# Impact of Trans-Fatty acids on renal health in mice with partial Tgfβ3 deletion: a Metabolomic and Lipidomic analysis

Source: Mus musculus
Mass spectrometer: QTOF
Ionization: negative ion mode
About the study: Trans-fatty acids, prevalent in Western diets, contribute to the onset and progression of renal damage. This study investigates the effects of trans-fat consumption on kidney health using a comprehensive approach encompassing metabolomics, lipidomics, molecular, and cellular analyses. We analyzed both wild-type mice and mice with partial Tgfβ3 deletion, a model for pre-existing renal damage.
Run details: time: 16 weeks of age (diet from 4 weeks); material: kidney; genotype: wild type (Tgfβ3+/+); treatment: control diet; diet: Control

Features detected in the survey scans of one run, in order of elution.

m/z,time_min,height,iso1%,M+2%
560.978,28.39,1.0e3,-,-
233.938,28.41,1.4e3,-,-
626.969,28.41,1.2e3,-,-
624.961,28.42,9.8e2,-,-
371.901,28.42,9.4e2,-,-
219.951,28.44,1.5e3,-,-
295.992,28.44,1.4e3,-,-
194.951,28.44,1.0e3,-,-
458.864,28.44,9.3e2,-,-
188.887,28.46,1.0e3,-,-
480.815,28.47,1.0e3,-,-
342.846,28.47,1.0e3,-,-
376.943,28.47,9.8e2,-,-
166.866,28.47,9.5e2,-,-
217.952,28.49,1.2e3,-,-
267.934,28.49,1.1e3,-,-
191.001,28.51,1.1e3,-,-
233.945,28.52,1.2e3,-,-
344.862,28.52,1.0e3,-,-
266.151,28.52,9.9e2,-,-
305.864,28.54,1.8e3,-,-
56.944,28.54,9.8e2,-,-
188.947,28.56,1.7e3,-,-
118.944,28.56,1.6e3,-,-
303.861,28.56,1.1e3,-,-
323.899,28.56,1.1e3,-,-
1026.123,28.56,9.9e2,-,-
270.975,28.56,9.9e2,-,-
116.928,28.57,1.3e3,-,-
233.929,28.57,1.1e3,-,-
201.892,28.57,1.1e3,-,-
812.950,28.57,9.8e2,-,-
500.975,28.59,9.6e2,-,-
888.116,28.61,1.0e3,-,-
248.883,28.62,1.3e3,-,-
618.782,28.62,1.2e3,-,-
97.946,28.62,9.8e2,-,-
805.069,28.62,9.6e2,-,-
494.873,28.64,1.1e3,-,-
272.961,28.64,1.0e3,-,-
170.988,28.64,1.0e3,-,-
144.870,28.64,1.0e3,-,-
166.923,28.66,1.3e3,-,-
239.948,28.66,1.1e3,-,-
321.893,28.66,1.0e3,-,-
262.911,28.67,1.3e3,-,-
61.989,28.67,1.3e3,-,-
478.824,28.67,1.0e3,-,-
392.883,28.67,1.0e3,-,-
352.924,28.67,9.3e2,-,-
105.014,28.69,1.7e3,-,-
354.979,28.69,1.1e3,-,-
276.900,28.69,1.1e3,-,-
200.986,28.69,1.1e3,-,-
194.950,28.69,1.0e3,-,-
290.933,28.69,9.9e2,-,-
297.827,28.69,9.3e2,-,-
511.821,28.71,1.4e3,-,-
476.830,28.71,1.2e3,-,-
660.819,28.71,1.2e3,-,-
166.866,28.72,1.2e3,-,-
233.939,28.74,1.3e3,-,-
404.859,28.74,1.1e3,-,-
552.794,28.74,9.8e2,-,-
219.951,28.76,1.6e3,-,-
351.905,28.76,1.0e3,-,-
371.901,28.77,9.8e2,-,-
221.025,28.79,1.3e3,-,-
398.882,28.79,1.1e3,-,-
367.903,28.81,9.7e2,-,-
121.030,28.82,1.0e3,-,-
217.952,28.82,9.4e2,-,-
188.940,28.84,1.9e3,-,-
726.963,28.84,1.1e3,-,-
342.849,28.86,1.2e3,-,-
148.948,28.86,9.5e2,-,-
624.799,28.87,1.2e3,-,-
304.983,28.87,9.6e2,-,-
323.897,28.89,9.9e2,-,-
321.895,28.91,1.1e3,-,-
171.875,28.91,9.8e2,-,-
592.834,28.94,1.1e3,-,-
91.022,28.94,1.0e3,-,-
233.939,28.97,1.2e3,-,-
200.987,28.97,1.1e3,-,-
148.946,28.97,9.7e2,-,-
404.976,28.97,9.7e2,-,-
404.850,28.99,1.2e3,-,-
602.795,28.99,1.0e3,-,-
124.934,29.01,1.2e3,-,-
246.936,29.01,1.1e3,-,-
297.901,29.01,1.1e3,-,-
452.921,29.01,1.1e3,-,-
119.932,29.01,1.0e3,-,-
195.946,29.04,9.6e2,-,-
439.889,29.07,1.1e3,-,-
365.920,29.09,9.4e2,-,-
188.947,29.11,2.0e3,-,-
295.989,29.11,1.3e3,-,-
84.939,29.11,1.2e3,-,-
162.933,29.14,1.2e3,-,-
478.824,29.14,9.9e2,-,-
191.950,29.16,2.7e3,-,-
484.829,29.16,1.1e3,-,-
620.779,29.17,1.2e3,-,-
598.007,29.17,1.1e3,-,-
494.874,29.17,1.1e3,-,-
268.983,29.17,1.0e3,-,-
1028.121,29.17,9.9e2,-,-
136.863,29.19,1.3e3,-,-
404.858,29.19,9.5e2,-,-
304.983,29.19,9.4e2,-,-
393.172,29.21,1.4e3,-,-
291.883,29.21,1.1e3,-,-
465.918,29.21,1.0e3,-,-
448.974,29.21,1.0e3,-,-
732.047,29.21,9.8e2,-,-
453.788,29.22,1.6e3,-,-
233.937,29.22,9.9e2,-,-
342.848,29.24,1.2e3,-,-
638.957,29.24,1.0e3,-,-
164.837,29.26,1.1e3,-,-
351.906,29.26,1.0e3,-,-
321.892,29.26,9.7e2,-,-
888.938,29.27,1.4e3,-,-
124.934,29.27,1.0e3,-,-
974.933,29.27,9.6e2,-,-
336.864,29.29,3.1e3,-,-
344.862,29.31,1.0e3,-,-
229.917,29.31,1.0e3,-,-
184.888,29.31,9.9e2,-,-
255.939,29.31,9.8e2,-,-
510.982,29.31,9.7e2,-,-
216.872,29.32,1.1e3,-,-
225.897,29.37,1.3e3,-,-
194.950,29.37,9.8e2,-,-
416.849,29.37,9.7e2,-,-
624.802,29.39,1.1e3,-,-
201.892,29.39,1.0e3,-,-
404.857,29.39,1.0e3,-,-
437.814,29.41,2.2e3,-,-
339.988,29.41,1.7e3,-,-
312.172,29.41,1.2e3,-,-
805.069,29.41,1.0e3,-,-
166.923,29.42,1.0e3,-,-
390.875,29.42,1.0e3,-,-
304.983,29.42,9.6e2,-,-
144.922,29.42,9.4e2,-,-
589.763,29.42,9.3e2,-,-
180.913,29.44,2.0e3,-,-
276.898,29.44,1.2e3,-,-
681.057,29.44,1.1e3,-,-
188.933,29.46,2.2e3,-,-
488.830,29.46,1.9e3,-,-
213.916,29.46,1.5e3,-,-
154.990,29.46,1.1e3,-,-
452.850,29.46,1.1e3,-,-
236.946,29.46,1.0e3,-,-
386.983,29.46,9.4e2,-,-
137.900,29.47,2.0e3,-,-
219.951,29.51,1.5e3,-,-
236.928,29.51,1.2e3,-,-
184.921,29.52,1.1e3,-,-
730.050,29.54,1.3e3,-,-
291.886,29.54,1.2e3,-,-
418.848,29.54,1.1e3,-,-
398.884,29.54,1.0e3,-,-
121.029,29.56,1.3e3,-,-
225.915,29.56,1.1e3,-,-
545.969,29.56,9.9e2,-,-
278.908,29.56,9.7e2,-,-
91.023,29.56,9.5e2,-,-
128.933,29.57,1.1e3,-,-
61.989,29.57,1.1e3,-,-
494.872,29.57,9.9e2,-,-
248.884,29.59,1.5e3,-,-
184.889,29.59,9.8e2,-,-
215.866,29.61,1.6e3,-,-
216.872,29.61,1.1e3,-,-
451.969,29.62,1.2e3,-,-
270.977,29.62,1.1e3,-,-
444.013,29.62,9.4e2,-,-
235.999,29.64,2.4e3,-,-
607.039,29.64,1.3e3,-,-
367.902,29.64,1.1e3,-,-
731.049,29.64,9.6e2,-,-
1049.934,29.66,1.0e3,-,-
291.883,29.66,1.0e3,-,-
308.905,29.67,1.2e3,-,-
412.995,29.67,1.0e3,-,-
466.828,29.69,1.1e3,-,-
416.847,29.69,9.7e2,-,-
386.983,29.69,9.5e2,-,-
666.837,29.71,9.3e2,-,-
170.987,29.72,1.1e3,-,-
250.940,29.72,1.1e3,-,-
269.131,29.72,9.9e2,-,-
219.966,29.74,2.1e3,-,-
484.829,29.74,9.4e2,-,-
162.933,29.77,1.1e3,-,-
404.976,29.77,9.4e2,-,-
880.084,29.79,1.2e3,-,-
534.018,29.79,9.4e2,-,-
404.858,29.81,1.1e3,-,-
144.922,29.81,9.9e2,-,-
608.038,29.82,1.0e3,-,-
508.874,29.82,1.0e3,-,-
363.927,29.84,1.1e3,-,-
303.862,29.84,1.1e3,-,-
732.047,29.84,1.0e3,-,-
465.919,29.84,9.3e2,-,-
604.799,29.86,1.1e3,-,-
233.946,29.87,1.1e3,-,-
666.837,29.87,1.1e3,-,-
366.906,29.89,2.1e3,-,-
342.845,29.89,1.2e3,-,-
308.907,29.89,1.1e3,-,-
157.931,29.91,1.2e3,-,-
329.958,29.91,1.1e3,-,-
321.895,29.91,1.1e3,-,-
606.038,29.92,2.2e3,-,-
468.831,29.92,1.6e3,-,-
248.937,29.92,1.2e3,-,-
455.793,29.92,1.0e3,-,-
124.934,29.92,9.7e2,-,-
166.923,29.94,1.1e3,-,-
250.982,29.94,1.1e3,-,-
842.947,29.94,1.0e3,-,-
624.796,29.94,1.0e3,-,-
344.862,29.94,9.4e2,-,-
248.884,29.96,1.3e3,-,-
303.883,29.96,1.3e3,-,-
398.884,29.96,1.0e3,-,-
305.914,29.96,9.8e2,-,-
340.857,29.97,1.9e3,-,-
172.991,29.97,1.2e3,-,-
184.889,29.97,1.1e3,-,-
84.939,29.97,9.9e2,-,-
117.936,29.99,1.2e3,-,-
480.815,29.99,1.1e3,-,-
881.945,29.99,9.7e2,-,-
308.860,30.01,1.7e3,-,-
61.989,30.02,1.3e3,-,-
171.875,30.02,1.1e3,-,-
412.998,30.02,1.0e3,-,-
678.799,30.02,9.3e2,-,-
188.941,30.04,1.7e3,-,-
191.001,30.06,1.1e3,-,-
336.878,30.07,2.1e3,-,-
188.933,30.09,2.2e3,-,-
262.912,30.09,1.1e3,-,-
88.934,30.09,9.6e2,-,-
219.951,30.11,1.5e3,-,-
404.857,30.11,1.1e3,-,-
170.987,30.11,1.1e3,-,-
166.866,30.11,9.8e2,-,-
278.907,30.11,9.5e2,-,-
596.008,30.14,1.4e3,-,-
589.762,30.14,1.0e3,-,-
116.929,30.16,1.2e3,-,-
303.861,30.16,1.1e3,-,-
321.893,30.16,1.1e3,-,-
439.890,30.16,1.1e3,-,-
660.822,30.16,1.0e3,-,-
378.981,30.16,9.3e2,-,-
233.939,30.19,1.1e3,-,-
466.834,30.19,9.8e2,-,-
248.937,30.21,1.2e3,-,-
180.915,30.22,1.9e3,-,-
445.831,30.22,9.7e2,-,-
187.888,30.24,1.1e3,-,-
88.934,30.24,9.5e2,-,-
321.891,30.26,1.1e3,-,-
166.923,30.26,9.9e2,-,-
371.900,30.26,9.9e2,-,-
666.834,30.26,9.3e2,-,-
225.026,30.27,1.1e3,-,-
805.068,30.27,1.1e3,-,-
470.847,30.27,1.0e3,-,-
342.851,30.29,1.2e3,-,-
523.988,30.31,1.1e3,-,-
128.932,30.31,1.0e3,-,-
119.932,30.31,9.9e2,-,-
444.012,30.32,1.0e3,-,-
188.947,30.34,1.9e3,-,-
339.876,30.34,1.3e3,-,-
465.918,30.34,9.4e2,-,-
296.990,30.36,1.2e3,-,-
233.944,30.37,1.2e3,-,-
550.799,30.39,1.2e3,-,-
804.068,30.42,1.4e3,-,-
476.830,30.42,1.1e3,-,-
266.152,30.42,9.9e2,-,-
321.895,30.42,9.9e2,-,-
124.933,30.44,1.1e3,-,-
398.883,30.44,1.0e3,-,-
342.846,30.44,9.5e2,-,-
608.038,30.44,9.5e2,-,-
219.960,30.46,1.5e3,-,-
458.862,30.46,1.0e3,-,-
191.950,30.47,2.7e3,-,-
291.885,30.47,1.1e3,-,-
254.936,30.51,3.0e3,-,-
478.822,30.51,9.7e2,-,-
539.898,30.51,9.4e2,-,-
336.862,30.52,2.9e3,-,-
351.906,30.52,1.1e3,-,-
201.893,30.52,1.0e3,-,-
376.949,30.54,1.3e3,-,-
573.789,30.54,1.3e3,-,-
301.932,30.56,1.3e3,-,-
806.065,30.56,1.3e3,-,-
267.934,30.56,1.2e3,-,-
480.880,30.57,1.3e3,-,-
278.908,30.57,1.2e3,-,-
426.891,30.57,9.8e2,-,-
878.087,30.59,1.3e3,-,-
336.866,30.61,2.7e3,-,-
295.990,30.61,1.4e3,-,-
550.800,30.61,1.0e3,-,-
204.891,30.61,9.8e2,-,-
521.991,30.62,1.9e3,-,-
233.939,30.62,1.1e3,-,-
323.898,30.62,9.5e2,-,-
236.928,30.64,1.2e3,-,-
371.900,30.64,1.0e3,-,-
514.891,30.66,9.6e2,-,-
365.889,30.67,1.3e3,-,-
258.983,30.67,1.1e3,-,-
311.961,30.67,1.0e3,-,-
299.935,30.69,3.1e3,-,-
170.871,30.69,1.9e3,-,-
337.205,30.69,1.1e3,-,-
166.866,30.69,1.0e3,-,-
344.861,30.69,9.8e2,-,-
367.904,30.69,9.3e2,-,-
542.824,30.71,1.1e3,-,-
148.948,30.71,1.0e3,-,-
97.946,30.71,1.0e3,-,-
297.901,30.72,1.3e3,-,-
56.944,30.72,1.1e3,-,-
447.973,30.74,2.4e3,46,-
305.914,30.74,9.6e2,-,-
229.918,30.74,9.5e2,-,-
355.029,30.76,2.9e3,-,-
375.843,30.76,2.7e3,-,-
305.863,30.76,1.9e3,-,-
148.917,30.76,1.3e3,-,-
367.907,30.76,9.3e2,-,-
532.019,30.77,3.1e3,-,-
489.831,30.77,1.2e3,-,-
119.932,30.77,1.1e3,-,-
888.116,30.77,1.1e3,-,-
480.814,30.77,9.4e2,-,-
329.030,30.79,2.2e3,-,-
378.980,30.81,9.7e2,-,-
336.861,30.82,2.8e3,-,-
219.966,30.82,1.8e3,-,-
384.862,30.82,1.3e3,-,-
740.080,30.82,1.2e3,-,-
376.950,30.82,1.2e3,-,-
266.151,30.82,1.0e3,-,-
452.849,30.84,1.1e3,-,-
262.911,30.84,1.0e3,-,-
294.883,30.84,9.9e2,-,-
219.951,30.86,1.5e3,-,-
879.087,30.86,1.1e3,-,-
1049.934,30.86,1.0e3,-,-
270.974,30.86,9.5e2,-,-
340.985,30.87,1.3e3,-,-
349.904,30.87,9.7e2,-,-
148.948,30.87,9.3e2,-,-
533.020,30.89,1.6e3,-,-
449.971,30.89,1.5e3,-,-
181.926,30.89,1.3e3,-,-
184.921,30.89,1.1e3,-,-
732.047,30.89,1.0e3,-,-
321.891,30.89,1.0e3,-,-
505.803,30.91,1.5e3,-,-
523.780,30.91,9.9e2,-,-
297.827,30.91,9.6e2,-,-
255.010,30.92,1.9e3,-,-
275.905,30.92,1.7e3,-,-
342.850,30.92,1.2e3,-,-
458.861,30.92,1.1e3,-,-
200.986,30.92,1.1e3,-,-
233.940,30.94,1.4e3,-,-
367.902,30.94,1.2e3,-,-
166.923,30.94,9.9e2,-,-
484.829,30.94,9.8e2,-,-
226.997,30.94,9.8e2,-,-
460.000,30.96,1.3e3,-,-
148.954,30.96,1.1e3,-,-
255.940,30.96,1.1e3,-,-
444.015,30.96,1.0e3,-,-
680.057,30.97,1.7e3,-,-
88.934,30.97,1.1e3,-,-
180.915,30.99,1.9e3,-,-
392.883,30.99,1.2e3,-,-
589.762,30.99,9.9e2,-,-
